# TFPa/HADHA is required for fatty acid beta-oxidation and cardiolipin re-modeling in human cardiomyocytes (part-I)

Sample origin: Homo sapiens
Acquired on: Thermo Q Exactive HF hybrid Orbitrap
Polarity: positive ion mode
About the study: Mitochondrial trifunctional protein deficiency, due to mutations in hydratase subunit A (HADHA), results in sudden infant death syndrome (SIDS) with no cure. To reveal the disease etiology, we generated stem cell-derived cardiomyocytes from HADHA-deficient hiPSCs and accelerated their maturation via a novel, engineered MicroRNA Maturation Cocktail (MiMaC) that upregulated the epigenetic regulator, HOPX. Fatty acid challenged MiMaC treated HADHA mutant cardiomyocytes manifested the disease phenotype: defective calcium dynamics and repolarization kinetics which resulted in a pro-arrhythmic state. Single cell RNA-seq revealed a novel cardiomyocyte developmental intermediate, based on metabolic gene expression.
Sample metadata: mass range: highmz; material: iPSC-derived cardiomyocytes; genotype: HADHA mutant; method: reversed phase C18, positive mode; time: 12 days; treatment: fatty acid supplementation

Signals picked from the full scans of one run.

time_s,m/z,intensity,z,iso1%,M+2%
40,1317.547,1.0e5,1,86,63
148,1954.961,6.2e5,1,121,70
148,1293.109,5.5e5,1,118,26
148,1625.274,5.1e5,2,155,-
148,1374.725,4.8e5,1,85,33
148,1319.163,4.6e5,1,43,5
148,1294.620,3.6e5,-,-,-
148,1926.930,3.6e5,1,131,69
148,1932.390,3.5e5,1,87,23
148,1353.545,3.0e5,1,85,73
148,1611.268,2.4e5,2,161,-
148,1622.802,2.3e5,2,207,-
148,1608.782,2.1e5,2,190,-
148,1346.692,1.9e5,1,93,36
148,1636.810,1.8e5,2,168,-
148,1311.561,1.6e5,1,67,34
148,1955.460,1.5e5,1,89,22
148,1332.673,1.4e5,1,89,26
148,1411.502,1.3e5,1,83,100
148,1927.425,1.1e5,1,44,-
148,1415.533,1.0e5,1,52,24
148,1317.644,9.7e4,-,-,-
148,1930.414,9.3e4,1,41,-
148,1324.563,8.9e4,2,159,-
148,1680.898,7.5e4,-,-,-
148,1335.653,7.2e4,1,36,-
148,1354.045,7.0e4,1,74,87
148,1940.943,6.9e4,2,218,-
148,1363.577,6.1e4,1,79,-
148,1333.179,5.8e4,2,210,-
148,1642.717,4.9e4,2,157,-
148,1336.160,4.6e4,-,-,-
148,1291.456,4.3e4,-,-,-
148,1351.035,4.3e4,-,-,-
148,1682.905,4.2e4,-,-,-
148,1383.021,4.6e4,2,125,-
148,1672.202,4.5e4,1,78,-
204,1256.907,6.2e4,1,69,30
205,1212.881,7.2e4,1,72,28
215,1263.601,4.1e5,1,78,29
215,1286.676,1.0e5,1,78,33
230,1656.982,9.0e4,1,76,-
230,1612.014,8.1e4,1,94,51
231,1633.996,1.0e5,1,95,69
231,1655.979,9.6e4,-,-,-
234,1585.996,1.4e5,1,85,88
234,1607.978,1.1e5,1,93,105
234,1564.014,1.1e5,1,93,57
234,1631.979,5.7e4,1,93,-
236,1247.729,6.8e4,1,76,31
237,1207.669,5.9e4,1,63,25
237,1213.685,4.4e5,1,67,24
237,1271.644,1.2e5,1,73,61
237,1329.602,4.8e4,1,67,88
242,1313.604,9.2e4,1,88,100
242,1258.651,1.0e5,-,-,-
242,1249.629,6.6e4,-,-,-
242,1282.669,5.1e4,1,79,-
242,1257.147,6.1e4,-,-,-
243,1785.034,9.2e4,2,175,-
243,1224.157,5.6e4,2,104,-
243,1774.045,1.2e5,2,188,-
243,1596.451,7.2e4,2,130,-
243,1256.147,6.7e4,-,-,-
243,1598.467,6.7e4,1,30,-
243,1295.658,6.0e4,1,72,32
243,1258.159,5.2e4,-,-,-
243,1317.627,4.7e4,1,64,-
243,1202.661,4.4e4,1,86,-
243,1605.444,4.4e4,2,111,-
243,1771.035,4.3e4,2,135,-
243,1752.064,1.8e5,2,184,-
243,1763.055,1.6e5,2,176,-
243,1226.667,1.2e5,2,129,-
243,1207.639,1.0e5,1,56,36
243,1265.674,8.7e4,1,64,23
243,1259.657,7.6e4,1,54,-
243,1594.431,5.8e4,1,89,-
243,1229.616,5.7e4,1,51,-
243,1206.636,5.7e4,-,-,-
243,1618.941,5.1e4,2,158,-
243,1972.230,4.4e4,1,100,82
243,1238.912,4.3e4,-,-,-
243,1255.646,3.1e5,1,82,64
243,1200.697,1.1e5,1,27,-
243,1597.964,1.0e5,1,33,-
243,1996.229,9.5e4,1,85,49
243,1213.657,7.3e4,-,-,-
243,1741.076,7.1e4,2,187,-
243,1512.972,4.8e4,2,201,-
243,1250.629,4.6e4,1,106,90
243,1223.656,4.6e4,-,-,-
243,1205.672,4.5e4,2,83,-
243,1782.026,4.3e4,2,164,-
243,1597.459,1.1e5,-,-,-
243,1534.954,8.6e4,2,173,-
243,1523.963,8.0e4,2,157,-
243,1518.054,7.3e4,1,94,50
243,1203.165,5.2e4,2,73,-
243,1648.418,4.8e4,-,-,-
243,1648.921,4.4e4,1,72,44
243,1593.925,5.5e4,1,86,-
244,1285.377,4.4e4,-,-,-
244,1239.916,4.3e4,-,-,-
245,1239.415,5.8e4,-,-,-
247,1216.903,6.4e4,2,135,-
248,1201.721,7.3e4,-,-,-
249,1267.755,1.9e5,1,72,29
249,1245.773,5.8e4,1,68,38
249,1493.039,6.8e4,-,-,-
249,1202.724,5.4e4,-,-,-
249,1470.060,1.0e5,1,93,60
249,1658.975,4.8e4,-,-,-
249,1687.016,4.4e4,-,-,-
249,1520.080,4.4e5,-,-,-
249,1542.052,3.2e5,1,93,55
249,1522.082,2.1e5,1,35,-
249,1588.009,1.1e5,1,90,-
249,1609.987,9.6e4,1,93,-
249,1601.012,9.0e4,-,-,-
249,1492.034,7.8e4,-,-,-
249,1498.095,6.9e4,-,-,-
249,1663.016,5.9e4,-,-,-
249,1619.050,5.6e4,-,-,-
249,1526.049,4.6e4,-,-,-
249,1424.094,4.5e4,-,-,-
249,1537.041,4.2e4,-,-,-
249,1566.029,1.1e5,1,100,-
249,1603.013,6.6e4,-,-,-
249,1379.063,6.6e4,1,86,-
249,1500.098,5.1e4,1,46,-
249,1494.050,5.0e4,-,-,-
249,1570.013,4.8e4,-,-,-
249,1652.024,4.6e4,1,68,-
249,1537.032,4.3e4,-,-,-
250,1542.551,4.2e4,-,-,-
250,1616.046,2.6e5,1,92,52
250,1638.026,2.1e5,1,103,56
250,1475.033,1.1e5,1,104,43
250,1600.009,8.5e4,-,-,-
250,1594.060,8.3e4,-,-,-
250,1547.019,6.2e4,1,85,-
250,1356.010,4.8e4,1,84,-
250,1632.006,4.8e4,1,88,-
250,1521.079,4.1e5,-,-,-
250,1660.008,2.0e5,1,94,65
250,1497.015,1.9e5,1,71,29
250,1518.997,1.6e5,-,-,-
250,1246.423,1.5e5,-,-,-
250,1499.091,1.1e5,-,-,-
250,1569.023,6.3e4,-,-,-
250,1686.012,5.5e4,-,-,-
250,1653.991,5.5e4,1,116,-
250,1536.035,4.8e4,-,-,-
250,1620.044,4.5e4,-,-,-
250,1695.986,4.2e4,-,-,-
250,1412.798,1.5e5,-,-,-
250,1664.037,6.6e4,1,72,-
250,1642.043,6.5e4,1,78,44
250,1633.994,4.5e4,1,92,-
251,1411.794,2.1e5,-,-,-
251,1245.921,1.0e5,1,110,-
251,1413.800,6.8e4,1,39,-
251,1247.426,6.5e4,-,-,-
251,1597.053,4.7e4,-,-,-
251,1297.877,5.1e4,1,74,33
251,1594.067,4.8e4,-,-,-
251,1296.955,4.8e4,2,154,-
252,1389.813,7.2e4,1,78,-
252,1474.863,5.8e5,1,65,-
252,1486.357,5.0e4,-,-,-
252,1348.490,4.2e4,2,88,-
252,1539.373,2.2e5,-,-,-
252,1476.366,2.1e5,-,-,-
252,1346.828,1.1e5,-,-,-
253,1347.078,1.2e5,-,-,-
253,1475.364,5.8e5,-,-,-
253,1474.362,3.4e5,-,-,-
253,1539.087,2.2e5,1,39,-
253,1539.516,2.2e5,1,8,-
253,1795.600,1.5e5,1,29,-
253,1795.934,1.2e5,-,-,-
253,1273.880,1.1e5,1,53,-
253,1796.266,9.2e4,-,-,-
253,1476.868,9.1e4,-,-,-
253,1619.067,8.8e4,-,-,-
253,1538.802,8.7e4,-,-,-
253,1538.659,6.4e4,-,-,-
253,1267.863,4.4e4,1,69,-
253,1539.231,2.4e5,1,24,-
253,1539.659,2.0e5,-,-,-
253,1539.802,1.5e5,-,-,-
253,1538.946,1.5e5,1,81,-
253,1346.953,1.3e5,-,-,-
253,1605.990,1.0e5,-,-,-
253,1669.962,9.0e4,1,119,95
253,1563.089,8.7e4,1,89,-
253,1573.048,7.9e4,1,78,-
253,1347.453,7.8e4,-,-,-
253,1584.007,6.5e4,-,-,-
253,1582.058,6.4e4,1,72,-
253,1795.101,5.2e4,3,192,-
253,1474.091,5.0e4,1,86,-
253,1641.039,4.9e4,-,-,-
253,1596.054,4.6e4,-,-,-
253,1601.517,4.4e4,2,105,-
253,1546.062,3.6e5,1,90,49
253,1612.508,5.8e4,1,80,58
253,1581.035,5.3e4,-,-,-
253,1347.704,4.9e4,-,-,-
254,1347.578,5.9e4,-,-,-
254,1590.023,6.4e5,1,91,80
254,1612.006,4.1e5,1,100,83
254,1496.070,1.4e5,1,88,42
254,1274.941,1.1e5,2,163,-
254,1347.329,1.1e5,-,-,-
254,1545.012,9.8e4,-,-,-
254,1604.028,9.5e4,1,83,-
254,1704.067,7.4e4,1,112,-
254,1647.984,6.7e4,1,80,76
254,1629.991,5.6e4,-,-,-
254,1639.010,5.4e4,-,-,-
254,1518.047,5.4e4,1,107,93
254,1642.492,4.3e4,1,62,64
254,1214.753,4.2e4,2,114,-
254,1499.029,2.3e5,1,90,95
254,1523.028,2.2e5,1,83,44
254,1477.048,1.4e5,1,88,-
254,1521.007,1.1e5,1,93,-
254,1636.006,9.9e4,1,94,-
254,1795.267,8.5e4,-,-,-
254,1346.702,8.1e4,-,-,-
254,1672.973,7.5e4,1,68,-
254,1325.975,5.3e4,2,179,-
255,1676.023,2.3e5,1,92,-
255,1755.959,4.5e4,-,-,-
255,1698.008,1.5e5,1,94,85
255,1268.746,1.4e5,1,33,-
256,1300.752,4.4e4,2,112,-
256,1654.042,4.4e5,1,97,61
256,1678.036,2.0e5,1,70,-
256,1632.061,1.8e5,1,106,51
256,1549.049,1.5e5,1,109,100
256,1609.018,1.3e5,1,72,-
256,1733.992,6.3e4,-,-,-
256,1724.005,4.9e4,1,85,-
256,1671.003,4.8e4,1,69,-
256,1794.954,4.7e4,-,-,-
256,1730.512,4.2e4,1,119,82
256,1243.753,5.4e5,1,64,27
256,1432.034,1.4e5,1,97,-
256,1711.999,8.8e4,1,67,72
256,1343.753,6.7e4,2,156,-
256,1479.057,6.4e4,1,80,-
256,1696.517,6.1e4,-,-,-
256,1631.008,5.4e4,-,-,-
256,1697.014,5.3e4,-,-,-
256,1841.961,4.6e4,1,81,80
256,1708.519,4.4e4,-,-,-
256,1649.083,4.4e4,1,99,-
256,1796.950,4.2e4,1,69,72
257,1784.006,3.6e5,1,106,59
257,1482.053,3.4e5,1,98,-
257,1735.093,3.0e5,1,93,46
257,1527.063,2.5e5,1,88,-
257,1587.040,1.7e5,1,63,-
257,1690.024,1.5e5,1,97,-
257,1668.047,1.3e5,-,-,-
257,1347.202,1.2e5,-,-,-
257,1755.999,1.1e5,1,92,60
257,1558.077,1.0e5,1,92,-
257,1777.986,8.9e4,-,-,-
257,1779.991,6.7e4,1,102,-
257,1752.531,6.1e4,-,-,-
257,1455.093,6.0e4,-,-,-
257,1333.764,5.5e4,-,-,-
257,1330.247,5.4e4,1,62,-
257,1685.519,5.3e4,1,99,-
257,1707.009,5.1e4,-,-,-
257,1759.512,4.7e4,-,-,-
257,1770.505,4.7e4,2,123,-
257,1718.504,4.6e4,1,94,-
257,1726.500,4.5e4,1,70,72
257,1256.261,4.3e4,2,92,-
257,1340.741,4.2e4,2,136,-
257,1773.516,1.1e5,2,112,-
257,1762.527,1.0e5,1,85,-
257,1710.026,8.9e4,1,58,-
257,1710.531,7.1e4,1,55,-
257,1784.512,5.8e4,1,90,-
257,1685.021,5.5e4,-,-,-
257,1332.762,5.5e4,2,168,-
257,1601.087,4.3e4,1,91,-
257,1749.491,4.2e4,1,119,-
257,1771.984,5.6e4,1,116,-
257,1613.065,6.2e5,1,93,53
257,1311.777,9.4e4,1,54,-
257,1530.063,7.6e4,1,64,51
257,1715.012,7.1e4,-,-,-
257,1697.524,4.8e4,-,-,-
257,1727.023,4.6e4,-,-,-
257,1289.796,4.5e4,1,62,-
257,1725.496,4.2e4,2,141,-
257,1650.992,4.2e4,1,93,-
258,1635.047,5.8e5,1,94,53
258,1657.035,3.0e5,1,88,45
258,1563.048,2.7e5,1,89,45
258,1585.027,2.3e5,1,112,-
258,1694.060,1.9e5,-,-,-
258,1765.035,1.6e5,-,-,-
258,1303.960,1.3e5,2,144,-
258,1607.004,1.1e5,1,93,-
258,1722.054,1.1e5,-,-,-
258,1787.015,1.0e5,-,-,-
258,1751.527,8.4e4,-,-,-
258,1280.265,8.3e4,2,126,-
258,1720.518,7.2e4,1,138,72
258,1709.525,6.9e4,-,-,-
258,1575.058,6.5e4,-,-,-
258,1354.995,5.6e4,2,147,-
258,1781.498,5.6e4,-,-,-
258,1667.027,5.4e4,-,-,-
258,1657.527,5.1e4,1,53,-
258,1255.258,5.1e4,2,108,-
258,1782.995,5.1e4,-,-,-
258,1628.096,5.0e4,-,-,-
258,1793.953,5.0e4,-,-,-
258,1684.512,4.9e4,-,-,-
258,1346.579,4.9e4,-,-,-
258,1747.985,4.6e4,1,101,-
258,1748.506,4.5e4,1,91,-
258,1764.536,4.4e4,-,-,-
258,1537.093,4.4e4,-,-,-
258,1695.511,4.4e4,-,-,-
258,1760.512,4.3e4,2,142,-
258,1717.515,4.2e4,-,-,-
258,1775.531,5.3e4,2,113,-
258,1738.000,1.1e5,1,89,-
258,1786.524,4.6e4,-,-,-
258,1671.047,4.5e4,-,-,-
259,1723.031,4.5e4,2,104,-
259,1345.769,4.4e4,-,-,-
259,1788.031,3.1e5,1,103,61
259,1716.042,2.1e5,1,97,-
259,1810.026,2.0e5,1,103,61
259,1683.055,1.1e5,1,96,55
259,1634.032,9.6e4,-,-,-
259,1782.007,7.0e4,-,-,-
259,1702.032,5.9e4,-,-,-
259,1776.535,5.7e4,2,109,-
259,1805.001,5.5e4,1,68,64
259,1799.533,4.9e4,2,126,-
259,1725.032,4.7e4,-,-,-
259,1281.771,4.6e4,2,85,-
259,1408.038,3.0e5,1,79,34
259,1661.063,2.2e5,1,92,56
259,1611.045,2.1e5,1,95,-
259,1761.095,9.0e4,1,81,-
259,1305.466,8.9e4,-,-,-
259,1443.090,4.6e4,1,112,-
259,1406.530,4.6e4,-,-,-
259,1697.049,4.2e4,-,-,-
259,1680.055,1.2e5,1,109,75
259,1358.780,5.4e4,2,83,-
259,1791.557,4.9e4,-,-,-
259,1393.077,4.7e4,1,87,-
260,1815.054,5.9e5,-,-,-
260,1589.063,3.3e5,1,89,-
260,1640.081,2.6e5,1,57,-
260,1836.038,2.3e5,1,109,-
260,1272.620,1.2e5,1,82,35
260,1596.081,9.9e4,1,71,-
260,1831.023,7.1e4,-,-,-
260,1823.028,5.3e4,1,108,105
260,1839.045,5.3e4,-,-,-
260,1811.541,4.6e4,1,126,79
260,1382.775,4.5e4,2,135,-
260,1380.268,4.5e4,-,-,-
260,1317.673,4.4e4,1,77,-
260,1814.556,9.4e4,1,83,35
260,1826.548,6.3e4,-,-,-
260,1369.279,4.3e4,2,102,-
260,1789.551,7.0e4,1,112,-
261,1669.052,5.6e5,1,113,68
261,1814.053,5.6e5,-,-,-
261,1816.056,3.4e5,-,-,-
261,1503.063,2.1e5,1,89,55
261,1693.044,1.3e5,-,-,-
261,1808.037,1.3e5,1,87,-
261,1243.807,7.9e4,-,-,-
261,1574.102,7.3e4,-,-,-
261,1779.055,5.4e4,-,-,-
261,1832.025,5.0e4,1,60,-
261,1644.056,8.7e4,-,-,-
262,1665.097,5.5e5,1,116,64
262,1684.089,2.7e5,1,117,-
262,1737.104,1.9e5,1,124,50
262,1565.062,1.5e5,1,103,-
262,1419.088,9.7e4,1,75,-
262,1725.119,8.8e4,-,-,-
